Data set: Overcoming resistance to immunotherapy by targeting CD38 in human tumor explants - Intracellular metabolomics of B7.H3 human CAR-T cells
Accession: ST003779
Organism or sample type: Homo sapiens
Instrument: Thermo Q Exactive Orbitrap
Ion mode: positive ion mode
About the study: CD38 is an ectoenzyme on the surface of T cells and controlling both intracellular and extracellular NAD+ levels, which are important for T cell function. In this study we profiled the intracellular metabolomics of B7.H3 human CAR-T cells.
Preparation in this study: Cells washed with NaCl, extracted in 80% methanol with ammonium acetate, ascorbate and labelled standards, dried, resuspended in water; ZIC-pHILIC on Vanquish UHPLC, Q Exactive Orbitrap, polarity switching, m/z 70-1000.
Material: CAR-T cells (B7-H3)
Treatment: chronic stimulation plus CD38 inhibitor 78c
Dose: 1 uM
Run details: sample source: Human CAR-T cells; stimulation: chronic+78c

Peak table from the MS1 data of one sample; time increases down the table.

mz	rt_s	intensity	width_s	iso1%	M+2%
378.114	504	3.3e5	8	-	-
950.934	504	3.3e5	29	-	-
269.040	504	3.0e5	8	-	-
356.100	504	2.9e5	6	-	-
359.109	504	2.6e5	14	-	-
315.082	504	2.5e5	18	-	-
437.034	504	2.3e5	6	-	-
332.064	504	2.3e5	5	-	-
303.050	505	1.2e6	8	-	-
331.044	505	6.6e5	9	-	-
333.060	505	6.5e5	7	-	-
319.023	505	3.6e5	7	-	-
302.053	505	2.9e5	6	-	-
327.109	505	2.4e5	6	-	-
298.094	506	1.9e6	9	-	-
333.093	506	1.1e6	12	15	-
248.077	506	9.7e5	22	-	-
228.098	506	9.2e5	15	-	-
190.071	506	7.6e5	20	-	-
129.066	506	7.3e5	23	-	-
181.009	506	7.2e5	10	-	-
328.105	506	5.8e5	8	-	-
112.039	506	4.7e5	18	-	-
325.032	506	3.0e5	6	-	-
273.072	506	2.9e5	21	-	-
266.087	506	2.9e5	24	-	-
356.109	506	2.4e5	22	-	-
166.071	507	1.7e6	45	-	-
326.089	507	1.1e6	9	-	-
199.072	507	1.0e6	13	-	-
248.124	507	6.8e5	52	-	-
403.146	507	6.8e5	13	-	-
297.098	507	4.5e5	8	-	-
189.124	507	3.1e5	82	-	-
407.023	507	3.0e5	7	-	-
349.124	507	2.5e5	15	-	-
174.088	509	1.5e6	13	-	-
358.125	509	1.1e6	40	-	-
259.093	509	1.0e6	16	-	-
357.141	509	9.0e5	18	-	-
220.082	509	8.6e5	66	-	-
181.061	509	6.0e5	13	-	-
305.098	509	5.4e5	21	-	-
239.067	509	5.3e5	24	-	-
208.082	509	5.2e5	12	-	-
263.000	509	4.8e5	14	-	-
150.066	509	4.4e5	10	-	-
262.092	509	4.0e5	22	-	-
284.982	509	3.7e5	12	-	-
285.072	509	3.4e5	28	-	-
166.061	509	3.1e5	10	-	-
350.060	509	2.8e5	10	-	-
228.134	509	2.4e5	18	-	-
183.099	509	2.4e5	10	-	-
328.078	510	1.2e6	10	12	-
226.071	510	8.5e5	10	-	-
332.146	510	5.1e5	29	-	-
118.065	510	5.0e5	61	-	-
243.098	510	4.0e5	13	-	-
211.108	510	3.9e5	17	-	-
287.087	510	3.4e5	23	-	-
125.035	510	3.3e5	10	-	-
260.124	510	2.9e5	17	-	-
247.140	510	2.9e5	10	-	-
266.064	510	2.9e5	12	-	-
241.082	510	2.7e5	31	-	-
166.050	510	2.7e5	16	-	-
386.120	510	2.5e5	31	-	-
162.040	510	2.4e5	23	-	-
272.088	510	2.3e5	47	-	-
302.098	511	9.5e5	13	12	-
410.083	511	8.5e5	12	19	-
276.072	511	4.8e5	28	-	-
261.072	511	4.3e5	17	-	-
238.082	511	3.6e5	16	-	-
172.061	512	9.1e5	14	-	-
194.103	512	8.4e5	22	-	-
213.094	512	3.6e5	20	-	-
195.062	512	3.2e5	18	-	-
282.118	512	3.1e5	10	-	-
231.050	512	2.9e5	15	-	-
277.180	512	2.4e5	83	-	-
257.077	513	1.4e6	22	-	-
215.067	513	1.2e6	10	-	-
229.130	513	7.8e5	16	-	-
128.034	513	7.0e5	45	-	-
322.077	513	6.9e5	28	-	-
195.077	513	6.9e5	15	-	-
278.087	513	6.6e5	28	-	-
348.055	513	4.4e5	7	-	-
336.022	513	3.9e5	9	-	-
225.072	513	2.6e5	25	-	-
172.024	513	2.5e5	12	-	-
160.024	513	2.5e5	15	-	-
264.108	513	2.3e5	8	-	-
246.109	514	9.3e5	15	-	-
258.045	514	8.8e5	13	-	-
232.043	514	7.1e5	14	-	-
218.066	514	6.0e5	24	-	-
146.045	514	5.5e5	23	-	-
